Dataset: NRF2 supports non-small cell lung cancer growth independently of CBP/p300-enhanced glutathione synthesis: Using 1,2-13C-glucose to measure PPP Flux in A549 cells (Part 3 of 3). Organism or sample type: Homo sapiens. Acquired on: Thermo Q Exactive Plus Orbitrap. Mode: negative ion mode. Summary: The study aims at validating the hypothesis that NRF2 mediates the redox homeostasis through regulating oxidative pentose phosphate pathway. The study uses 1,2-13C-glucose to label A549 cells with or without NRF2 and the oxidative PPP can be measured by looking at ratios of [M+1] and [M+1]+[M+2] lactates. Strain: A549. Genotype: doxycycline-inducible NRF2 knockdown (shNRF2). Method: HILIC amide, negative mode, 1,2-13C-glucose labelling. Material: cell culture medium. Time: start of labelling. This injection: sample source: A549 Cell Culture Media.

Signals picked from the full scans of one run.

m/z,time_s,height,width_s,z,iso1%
327.057,76,1.9e5,7,-,-
159.065,76,1.7e5,5,-,-
173.957,76,1.2e5,6,-,-
348.043,76,9.6e4,17,-,-
274.049,76,9.3e4,2,-,-
66.017,76,1.6e5,32,-,-
250.981,76,8.1e4,9,-,-
91.029,76,6.8e5,34,-,-
129.018,76,5.9e5,3,1,7
202.987,76,4.9e5,47,-,-
85.028,76,1.9e5,5,-,-
298.060,76,1.1e5,4,-,-
175.000,76,7.9e4,5,-,-
218.006,77,2.0e5,10,-,-
286.912,77,1.5e5,5,-,-
116.971,77,1.3e5,2,-,-
196.011,77,9.8e4,3,-,-
232.925,77,2.1e5,22,-,-
154.946,77,1.7e5,19,-,-
172.957,77,1.1e6,23,-,-
209.934,77,1.1e5,6,-,-
174.954,77,9.6e4,5,-,-
299.006,77,8.6e4,13,-,-
237.950,77,7.3e4,6,-,-
134.035,77,6.4e5,4,-,-
196.994,77,2.5e5,24,-,-
278.001,77,1.8e5,23,-,-
213.055,77,1.6e5,10,-,-
153.030,77,1.3e5,8,-,-
314.930,77,1.0e5,17,-,-
135.044,77,8.1e4,4,-,-
310.902,77,7.2e4,14,-,-
117.927,78,7.0e5,4,-,-
313.931,78,2.7e5,26,-,-
173.003,78,1.6e5,13,-,-
89.042,78,1.4e5,3,-,-
112.014,78,1.0e5,8,-,-
95.980,78,9.7e4,1,-,-
87.007,78,4.0e5,8,-,-
256.961,78,1.0e5,19,-,-
248.850,79,2.4e5,2,-,-
235.953,79,9.4e5,47,-,-
127.000,79,9.2e5,4,-,-
232.979,79,1.5e5,24,-,-
248.944,79,8.9e4,4,-,-
119.016,79,9.8e5,3,-,-
117.927,79,6.4e5,3,-,-
157.050,80,1.7e5,3,-,-
145.050,80,1.6e5,6,-,-
103.039,80,7.1e4,2,-,-
78.918,80,1.2e6,1,-,-
130.956,80,9.4e4,7,-,-
61.989,80,8.1e4,2,-,-
113.060,80,8.1e4,5,-,-
127.000,81,9.3e5,2,-,-
140.985,81,3.6e5,28,-,-
142.916,81,8.4e4,4,-,-
163.896,81,4.7e5,4,-,-
268.740,81,1.4e5,5,-,-
346.962,81,1.2e5,4,-,-
332.860,81,1.0e5,4,-,-
211.786,81,8.5e4,4,-,-
165.894,81,4.6e5,5,-,-
213.825,81,2.8e5,5,-,-
180.841,81,1.6e5,4,-,-
348.960,81,1.1e5,2,-,-
259.731,81,1.1e5,3,-,-
140.918,81,1.0e5,3,-,-
254.882,82,3.6e5,5,-,-
178.843,82,1.4e5,4,-,-
215.781,82,1.0e5,4,-,-
91.029,82,6.5e5,4,-,-
215.824,82,1.9e5,6,-,-
303.886,82,8.8e4,3,-,-
169.849,82,8.6e4,5,-,-
143.020,82,7.4e4,4,-,-
119.016,82,1.0e6,2,-,-
248.846,82,5.2e5,6,-,-
252.884,82,3.8e5,5,-,-
211.826,82,2.0e5,6,-,-
434.797,82,1.8e5,7,-,-
257.733,82,1.3e5,3,-,-
248.998,82,8.6e4,7,-,-
438.794,82,1.7e5,7,-,-
223.019,82,1.4e5,7,-,-
88.003,82,9.0e4,3,-,-
176.816,82,7.7e4,4,-,-
266.741,83,1.8e5,5,-,-
213.783,83,1.2e5,5,-,-
178.814,83,1.1e5,6,-,-
392.820,83,9.4e4,3,-,-
248.947,83,8.3e4,7,-,-
436.796,83,3.8e5,7,-,-
248.956,83,3.0e5,92,-,-
301.051,83,7.5e4,5,-,-
390.821,83,7.5e4,4,-,-
92.024,83,1.5e5,25,-,-
142.040,83,7.1e4,6,-,-
337.236,84,7.4e4,6,-,-
119.016,84,9.1e5,2,-,-
179.037,84,7.3e5,12,-,-
339.200,84,7.4e4,10,-,-
248.948,84,1.0e5,11,-,-
135.970,84,1.0e6,3,-,-
249.100,84,5.6e5,10,-,-
95.024,84,2.0e5,20,-,-
122.024,84,1.1e5,3,-,-
127.000,85,8.8e5,1,-,-
91.029,85,6.3e5,8,-,-
248.843,85,3.6e5,2,-,-
156.990,85,9.7e5,116,-,-
95.980,85,9.6e4,5,-,-
119.016,86,1.0e6,3,-,-
100.003,86,2.5e5,19,-,-
168.998,86,2.1e5,2,-,-
227.092,86,1.1e5,6,-,-
126.904,86,1.9e5,21,-,-
562.874,86,8.8e4,10,-,-
116.931,87,2.3e5,1,-,-
134.864,87,9.8e4,11,-,-
248.937,87,8.4e4,3,-,-
127.000,87,8.7e5,2,-,-
157.086,87,2.4e5,27,-,-
162.939,87,1.0e5,18,-,-
159.914,88,9.1e4,6,-,-
268.094,88,7.2e4,13,-,-
130.991,88,9.1e5,18,-,-
228.160,88,1.3e5,11,-,-
119.016,88,1.1e6,4,-,-
99.019,88,1.3e5,1,-,-
298.060,89,8.1e4,27,-,-
369.097,89,7.9e4,10,-,-
112.998,89,7.4e4,3,-,-
292.946,89,7.3e4,6,-,-
72.992,89,3.9e5,17,-,-
273.883,89,7.7e4,14,-,-
127.000,89,8.5e5,1,-,-
350.255,89,1.3e5,10,-,-
168.993,89,7.9e4,3,-,-
62.243,90,3.1e5,96,-,-
116.971,90,1.2e5,5,-,-
179.037,90,7.5e5,12,-,-
117.927,90,7.1e5,10,-,-
148.906,90,9.0e4,1,-,-
349.251,90,5.0e5,12,-,-
168.998,90,4.4e5,7,-,-
200.023,90,8.2e4,7,-,-
116.933,91,2.3e5,12,-,-
248.998,91,1.4e5,9,-,-
146.907,91,1.5e5,5,-,-
248.846,91,5.4e5,7,-,-
370.916,92,1.1e5,4,-,-
111.080,92,1.0e5,9,-,-
434.251,92,1.4e5,11,-,-
312.172,92,8.5e4,2,-,-
127.000,92,9.0e5,3,-,-
116.971,92,9.2e4,5,-,-
229.020,92,1.0e5,9,-,-
137.009,92,9.8e4,26,-,-
305.023,92,7.5e4,15,-,-
371.255,93,2.1e5,9,-,-
60.019,93,2.0e5,3,-,-
193.035,93,8.7e4,5,-,-
137.023,93,7.3e4,2,-,-
207.050,94,2.7e5,6,-,-
210.025,94,1.5e5,6,-,-
168.992,94,7.7e4,2,-,-
135.970,94,1.1e6,6,-,-
248.990,94,3.0e5,102,-,-
248.952,94,1.6e5,56,-,-
185.003,94,1.0e5,6,-,-
99.924,94,8.7e4,10,-,-
249.101,94,5.4e5,11,-,-
155.070,94,2.9e5,13,-,-
62.003,94,1.4e5,3,-,-
240.028,94,7.4e4,21,-,-
183.006,94,2.9e5,6,-,-
248.842,94,2.5e5,2,1,17
169.877,94,2.0e5,20,-,-
60.031,94,1.5e5,3,-,-
129.091,95,3.7e5,4,-,-
147.029,95,2.1e5,7,-,-
249.095,95,1.6e5,1,-,-
249.002,95,8.3e4,4,-,-
119.016,96,1.0e6,4,-,-
129.018,96,1.6e5,9,-,-
125.042,96,1.5e5,52,-,-
117.018,96,1.5e5,21,-,-
257.939,96,7.8e4,10,-,-
305.010,96,7.3e4,5,-,-
135.970,96,9.5e5,2,-,-
209.045,96,3.1e5,7,-,-
240.036,96,1.7e5,7,-,-
119.016,96,8.6e5,2,-,-
177.040,96,2.1e5,28,-,-
116.971,96,1.1e5,4,-,-
90.018,97,6.7e5,1,-,-
109.040,97,3.4e5,20,-,-
248.842,97,2.3e5,2,-,-
111.019,97,2.2e5,5,-,-
